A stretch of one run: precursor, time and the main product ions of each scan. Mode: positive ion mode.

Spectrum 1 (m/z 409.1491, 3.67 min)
377.135(100)

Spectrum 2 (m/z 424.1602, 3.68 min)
392.177(100),407.183(96),406.150(94),406.191(87),407.143(76),365.134(69),392.133(66),293.925(63),393.172(61),393.128(58)

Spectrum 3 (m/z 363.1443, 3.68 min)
345.146(100),331.131(93),303.136(55),331.168(48),345.183(46),317.149(27),289.119(18),319.168(18),313.121(17),303.097(16)

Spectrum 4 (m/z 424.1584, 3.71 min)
424.160(100),407.179(71),393.128(61),406.222(55),406.186(50),392.167(45),295.890(31),169.086(30),346.127(29),134.890(27)

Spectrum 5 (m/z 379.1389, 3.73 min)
347.157(100)

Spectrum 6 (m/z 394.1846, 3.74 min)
363.158(100),335.159(69),377.136(62),345.147(49),377.173(47),111.894(37),321.145(35),290.028(33),333.029(33),61.023(33)

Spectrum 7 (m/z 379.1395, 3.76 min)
379.145(100),361.176(13),347.161(11),361.137(9),347.123(9)

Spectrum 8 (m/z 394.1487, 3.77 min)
363.156(100),376.192(65),55.994(39),282.177(38),112.113(37),363.117(37),249.128(36),96.967(35),172.206(35),149.996(34)

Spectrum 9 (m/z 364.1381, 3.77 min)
364.140(100),333.146(61),347.161(38),333.109(22),305.149(17),347.125(16),315.134(14),291.134(14),319.165(14),347.199(12)

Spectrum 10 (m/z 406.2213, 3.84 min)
406.222(100),406.185(17),406.259(12),405.204(12),405.246(8),406.148(7),405.164(4)

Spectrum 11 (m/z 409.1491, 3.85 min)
409.151(100),377.134(9)

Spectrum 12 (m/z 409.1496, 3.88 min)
409.152(100),391.189(13)

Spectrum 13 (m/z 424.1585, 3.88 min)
135.935(100),265.090(94),177.183(91),254.097(88),197.788(84),96.955(80),58.958(75)

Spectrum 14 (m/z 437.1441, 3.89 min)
437.139(100),419.182(8),405.168(7),377.132(6),355.768(5),377.173(4),200.766(3),373.949(3),59.029(3),245.762(3)

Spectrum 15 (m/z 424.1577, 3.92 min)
180.793(100),350.197(76),378.714(68),311.171(62),365.008(61),264.316(61),79.999(59),117.907(58),101.981(58),57.039(57)

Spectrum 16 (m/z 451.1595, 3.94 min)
451.163(100),423.038(5),159.048(5),92.871(5),394.912(5),76.914(5),373.142(4),349.833(4),54.083(4),214.072(4)

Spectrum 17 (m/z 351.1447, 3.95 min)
319.129(100),333.144(76),291.134(55),277.119(41),319.166(32),305.148(27),333.183(25),306.134(24),334.130(17),319.094(16)

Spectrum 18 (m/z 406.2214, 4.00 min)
406.222(100),388.211(3)

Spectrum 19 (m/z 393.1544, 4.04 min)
361.141(100),375.156(97),333.145(61),375.195(53),361.179(43),375.112(34),319.129(31),301.116(23),347.162(21),333.107(21)

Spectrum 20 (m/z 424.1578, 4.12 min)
365.171(100),147.071(98),321.315(94),180.844(67),328.280(67),118.052(66),312.350(63),126.083(61),318.934(61),371.080(57)

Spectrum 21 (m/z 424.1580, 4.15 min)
351.964(100),393.170(95),406.225(92),392.137(89),130.904(81),365.136(78),407.183(72),329.108(63),374.965(63),365.175(61)

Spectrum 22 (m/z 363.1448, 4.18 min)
331.129(100),303.132(74),331.165(65),345.142(61),317.147(34),345.181(30),331.092(19),318.133(19),285.121(19),289.118(19)

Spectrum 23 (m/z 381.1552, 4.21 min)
349.177(100),210.111(94),348.179(90),363.156(85),349.140(85),348.145(67),321.146(63),363.193(51),335.161(44),362.124(41)

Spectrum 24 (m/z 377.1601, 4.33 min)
345.145(100),358.201(97),359.157(65),359.200(61),206.117(58),317.152(56),345.107(42),332.221(42),349.173(33),359.116(32)

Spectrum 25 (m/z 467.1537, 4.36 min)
467.148(100),448.232(22),434.146(10),430.222(10),387.291(9),448.111(7),421.687(6),73.038(5),463.189(5),154.852(5)

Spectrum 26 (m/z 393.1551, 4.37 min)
361.142(100),375.154(93),333.146(79),361.179(54),347.157(40),375.194(38),319.129(37)

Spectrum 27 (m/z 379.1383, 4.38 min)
379.140(100),347.160(11),347.123(8)

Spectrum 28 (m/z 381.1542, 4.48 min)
381.155(100),349.139(16),349.178(13),363.150(12),321.145(8),363.192(7),335.162(7),348.144(6),345.281(4),349.091(4)

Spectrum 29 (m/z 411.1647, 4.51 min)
411.170(100),379.152(7),393.162(6),365.175(4),333.148(3),323.125(3),337.140(3),242.754(2),308.852(2),169.794(2)

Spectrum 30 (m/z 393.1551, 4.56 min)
393.157(100),361.176(9),361.139(8),333.140(8)

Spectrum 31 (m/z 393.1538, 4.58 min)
393.158(100),361.147(9),361.173(8),333.145(6)

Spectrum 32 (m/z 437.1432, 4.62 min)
437.137(100),419.136(4),375.141(4),54.073(3),405.122(3),131.005(3),128.110(2),151.914(2),419.222(2),217.197(2)

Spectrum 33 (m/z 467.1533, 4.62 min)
294.232(100),148.042(88),159.075(86),351.996(86),365.812(84),136.042(84),174.991(82),64.075(81),339.958(81),149.908(80)

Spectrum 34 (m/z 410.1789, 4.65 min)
379.152(100),351.162(78),393.168(54),361.143(52),273.112(47),319.133(45),379.191(41),337.143(38),365.176(38),347.124(36)

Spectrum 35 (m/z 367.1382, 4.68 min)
335.123(100),335.160(56),307.129(50),349.133(36),307.165(33),289.104(32),349.176(30),293.148(26),306.132(26),243.101(25)

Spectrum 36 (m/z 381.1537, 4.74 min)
381.148(100),349.142(17),321.151(9),307.129(8),335.161(7),348.144(7),363.155(7),349.093(5),237.158(5),348.103(4)

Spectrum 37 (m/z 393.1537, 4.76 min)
393.156(100),361.139(13),333.143(10),361.177(8),375.145(7),375.196(5),347.159(4),319.128(4),343.126(4)

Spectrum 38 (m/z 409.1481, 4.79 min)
409.144(100),377.130(6),349.139(4),377.171(4)

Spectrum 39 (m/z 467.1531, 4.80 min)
170.792(100),152.849(95),257.111(94),186.137(91),289.205(86),59.052(82),222.246(81),95.007(80)

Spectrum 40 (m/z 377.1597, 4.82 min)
345.146(100),359.156(75),317.147(67),359.203(61),331.159(44),303.134(34),345.184(34),345.103(33),317.112(28),313.147(28)

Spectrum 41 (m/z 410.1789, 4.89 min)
379.154(100),351.161(72),365.171(46),347.125(44),337.137(41),259.130(34),234.203(32),393.168(27),362.123(27),319.166(22)

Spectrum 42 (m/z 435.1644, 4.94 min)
435.167(100),403.145(5),375.152(5),417.155(4),403.191(4),385.139(3),389.163(3),361.140(3),391.137(3),391.178(2)

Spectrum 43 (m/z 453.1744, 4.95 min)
453.181(100),435.128(6),312.191(4),396.383(4),361.141(3),276.191(3),299.097(3),394.093(3),118.062(3),73.070(3)

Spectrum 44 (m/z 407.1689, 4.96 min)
407.172(100),375.154(13),347.158(8)

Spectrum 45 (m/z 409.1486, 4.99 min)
409.145(100),377.174(5)

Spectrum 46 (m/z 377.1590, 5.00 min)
359.158(100),345.148(94),317.146(79),344.224(59),299.130(48),317.112(46),331.161(43),359.198(40),345.226(38),257.119(37)

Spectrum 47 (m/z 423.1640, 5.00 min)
423.167(100),363.158(6),391.190(6),391.148(4),379.141(4),391.103(3),319.700(2),347.671(2),103.084(2),221.081(2)

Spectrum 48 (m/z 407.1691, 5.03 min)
407.172(100),375.154(12),389.164(6),347.158(5),375.195(5),347.119(4),363.141(4),371.150(3),389.125(3),375.109(3)

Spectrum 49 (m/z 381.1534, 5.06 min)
381.150(100),349.139(16),363.155(8),321.143(7),307.130(7),307.166(5),349.178(5),257.117(5),303.124(5),363.194(5)

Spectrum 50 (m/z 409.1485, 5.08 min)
409.143(100),377.175(5),377.131(4),349.141(4),365.155(3)

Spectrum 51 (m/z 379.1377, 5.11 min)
379.134(100),347.162(7),319.128(6),361.123(6),347.126(6),361.172(5),319.163(4),301.142(4),333.134(3),301.107(3)

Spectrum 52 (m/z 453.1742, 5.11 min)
453.180(100),409.186(6),421.110(5),58.980(4),316.065(3),137.088(3),393.118(3),430.403(3),175.859(2),417.163(2)

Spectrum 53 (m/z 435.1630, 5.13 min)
435.166(100),417.154(4)

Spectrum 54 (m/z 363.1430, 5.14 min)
363.145(100),303.125(15),317.139(13),345.135(13),331.125(13),285.112(12),257.116(11),345.167(10),299.129(8),331.164(8)

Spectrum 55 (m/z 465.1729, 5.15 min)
447.164(100),433.155(98),373.140(53),405.167(51),403.175(47),387.151(44),391.150(37),421.149(33),269.118(32),271.095(31)

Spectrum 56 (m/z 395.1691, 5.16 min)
395.173(100),363.154(34),335.159(21),317.139(20),377.168(19),363.105(15),271.133(14),335.113(13),257.116(13),289.102(12)

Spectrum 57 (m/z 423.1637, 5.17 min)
423.166(100),363.156(5)

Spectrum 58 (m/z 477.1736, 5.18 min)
477.177(100),459.166(5),445.154(4),433.187(2),415.176(2),417.163(2),373.839(1),399.192(1),385.143(1),182.831(1)

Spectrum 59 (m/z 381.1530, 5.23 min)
381.150(100),349.139(16),363.140(11),321.143(10),303.124(8),243.100(7),331.114(7),349.247(7),275.125(6),257.115(6)

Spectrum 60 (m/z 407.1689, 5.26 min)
407.174(100),375.157(10),347.163(6),389.167(5)

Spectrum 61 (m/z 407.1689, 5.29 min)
407.174(100),375.156(8),389.162(7),347.159(6),363.143(5),347.117(3),389.122(3),375.110(3),333.141(3),243.102(3)

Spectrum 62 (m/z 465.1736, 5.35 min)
465.178(100),433.155(4),447.165(3),421.187(2),447.213(1),419.167(1),391.146(1),403.134(1),340.419(1),61.058(1)

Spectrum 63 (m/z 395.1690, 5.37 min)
395.171(100),363.151(27),317.138(25),377.162(19),335.161(16),299.126(14),331.153(14),285.111(14),363.103(14),303.122(14)

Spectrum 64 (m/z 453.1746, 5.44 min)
453.179(100),409.149(4),435.166(3),391.176(3),393.170(3),316.787(2),403.150(1),74.898(1)

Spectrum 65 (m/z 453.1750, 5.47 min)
453.179(100),435.166(4),421.197(3),421.151(3),409.147(3),349.122(3),379.152(3),112.111(2),268.100(2),215.803(1)

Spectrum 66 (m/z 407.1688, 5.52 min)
407.171(100),375.154(12),389.164(10),347.163(8),329.140(7),361.168(6),287.124(5),315.125(5),357.135(5),333.136(5)

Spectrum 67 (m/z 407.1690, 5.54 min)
407.172(100),375.152(13),347.155(8),389.158(8),329.139(7),361.164(6),301.144(6),287.126(5),333.140(5),283.131(5)

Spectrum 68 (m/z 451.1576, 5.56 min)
451.152(100),419.129(3),433.142(3),419.182(2),407.168(2),389.156(2),391.143(2),285.111(1),377.167(1),373.130(1)

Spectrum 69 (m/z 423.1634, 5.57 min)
423.163(100),391.146(4)

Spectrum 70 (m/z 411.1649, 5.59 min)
411.168(100),365.176(10),315.125(10),351.159(10),379.152(9),333.131(9),273.110(8),253.120(8),301.105(7),337.143(7)

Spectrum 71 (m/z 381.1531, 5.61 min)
381.150(100),303.119(14),363.146(11),349.134(10),321.140(10),289.103(9),275.124(9),257.116(8),261.109(8),285.111(8)

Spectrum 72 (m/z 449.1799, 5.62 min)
417.162(100),431.174(98),405.153(82),389.168(77),357.140(59),371.155(58),403.186(57),311.131(46),373.128(44),283.098(43)

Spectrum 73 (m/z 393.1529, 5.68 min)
393.156(100),315.124(11),333.138(11),361.135(10),375.146(10),287.129(9),375.185(7),273.109(7),347.152(7),315.160(6)

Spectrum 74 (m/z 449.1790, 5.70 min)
417.159(100),431.167(95),389.170(78),405.191(62),389.125(60),417.116(55),278.138(41),283.131(40),405.150(39),375.152(36)

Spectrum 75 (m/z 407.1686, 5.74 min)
407.171(100),329.138(10),375.151(10),347.153(9),389.157(9),315.124(6),301.141(6),311.127(5),269.117(5),361.168(5)

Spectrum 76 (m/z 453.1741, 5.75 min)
453.177(100),421.153(5),393.168(4)

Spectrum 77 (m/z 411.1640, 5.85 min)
411.169(100),333.132(19),351.153(16),273.111(16),301.108(14),365.180(13),379.158(13),291.119(13),393.169(11),287.128(11)

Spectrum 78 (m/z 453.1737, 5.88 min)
453.176(100),421.150(5),435.167(3),393.158(3),409.147(2),361.140(2),409.184(2),407.181(2),315.124(2),233.079(2)

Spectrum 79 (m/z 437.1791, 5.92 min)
405.157(100),393.148(94),419.171(82),405.106(69),359.148(66)

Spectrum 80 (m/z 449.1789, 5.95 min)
449.185(100),417.160(3),431.170(3)

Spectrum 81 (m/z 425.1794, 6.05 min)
425.185(100),287.127(19),329.139(15),365.170(14),347.153(14),315.124(14),393.162(13),407.178(13),245.115(11),259.093(11)

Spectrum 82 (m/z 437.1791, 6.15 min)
377.163(100),419.168(89),405.157(83),359.147(71),345.129(61),341.143(57),391.178(57),313.146(55),303.125(54),373.166(54)

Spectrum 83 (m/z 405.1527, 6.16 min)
405.149(100),345.136(9),327.161(8),387.182(7),373.125(7),285.111(7),299.129(7),327.124(7),345.173(6),359.185(6)

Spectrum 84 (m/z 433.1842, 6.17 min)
415.174(100),355.157(93),373.168(88),401.161(75),327.161(75),327.131(70),389.159(68),295.133(64),387.178(62),309.149(62)

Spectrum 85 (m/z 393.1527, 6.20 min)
393.150(100),333.136(13),361.130(12),273.112(10),315.124(10),315.154(9),287.127(9),375.140(8),347.151(8),375.175(8)

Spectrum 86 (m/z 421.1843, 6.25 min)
343.154(100),403.175(97),361.167(92),389.163(91),389.117(88),361.126(84),377.154(83),301.106(72),301.141(71),329.138(71)

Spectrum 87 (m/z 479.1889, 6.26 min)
447.171(100),461.176(60),383.151(57),435.156(53),373.167(47),419.178(47),401.161(43),435.205(32),341.140(31),327.126(30)

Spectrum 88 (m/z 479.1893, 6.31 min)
447.168(100),461.175(60),435.153(48),359.152(40),417.186(38),401.162(36),435.199(31),419.134(31),403.174(30)

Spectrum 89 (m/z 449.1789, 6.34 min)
449.182(100),417.154(3),389.164(2),431.171(2)

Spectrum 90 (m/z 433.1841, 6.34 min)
355.155(100),401.165(96),415.174(89),373.165(80),341.140(72),327.160(67),373.125(63),387.182(63),313.144(63),299.128(55)

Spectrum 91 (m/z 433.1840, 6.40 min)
433.190(100),355.154(9),373.165(9),415.172(8),401.161(7),354.118(7),327.158(6),387.180(6),341.139(6),313.144(6)

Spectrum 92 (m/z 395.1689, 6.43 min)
395.171(100),317.138(21),303.122(19),363.143(18),285.110(16),299.126(15),335.150(14),257.117(14),275.126(14),345.132(13)

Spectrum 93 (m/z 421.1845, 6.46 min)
343.155(100),361.163(78),389.160(76),403.176(73),389.117(65),329.139(65),361.128(64),315.157(59),325.144(55),301.144(53)

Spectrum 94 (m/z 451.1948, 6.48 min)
451.197(100),407.165(9),419.174(9),419.125(9),341.138(8),373.168(7),313.143(7),391.133(6),433.190(6),299.127(6)

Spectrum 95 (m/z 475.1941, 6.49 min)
443.172(100),457.181(95),415.183(66),429.188(57),397.167(56),383.151(55),369.171(54),431.207(51),431.168(50),413.195(49)

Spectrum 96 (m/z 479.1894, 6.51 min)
479.195(100),447.168(7),435.151(3),419.175(3),461.176(3),417.185(3),369.127(3),447.124(3),401.157(3),435.206(3)

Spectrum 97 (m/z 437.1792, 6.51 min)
437.183(100),405.155(9),377.162(7),359.152(6),345.135(6),327.124(5),317.139(5),299.128(5),419.169(5),341.139(5)

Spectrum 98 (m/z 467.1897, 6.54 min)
435.170(100),357.129(54),407.180(48),329.142(44),449.179(43),389.166(42),329.104(39),297.114(38),269.118(37),315.125(37)

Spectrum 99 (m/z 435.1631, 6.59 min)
435.158(100),403.132(6),375.142(5),357.167(5),417.194(5),357.134(4),315.124(4),343.116(4),391.172(4),403.185(3)

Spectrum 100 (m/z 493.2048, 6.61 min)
493.208(100),461.145(9),461.192(6),449.170(6),475.201(5),355.148(4),433.187(4),341.139(4),327.121(3),345.132(3)

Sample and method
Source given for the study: environmental samples
Mass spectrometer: Q Exactive
Setting: California Current Ecosystem, deep water (>500 m)
Material: deep seawater dissolved organic matter
Data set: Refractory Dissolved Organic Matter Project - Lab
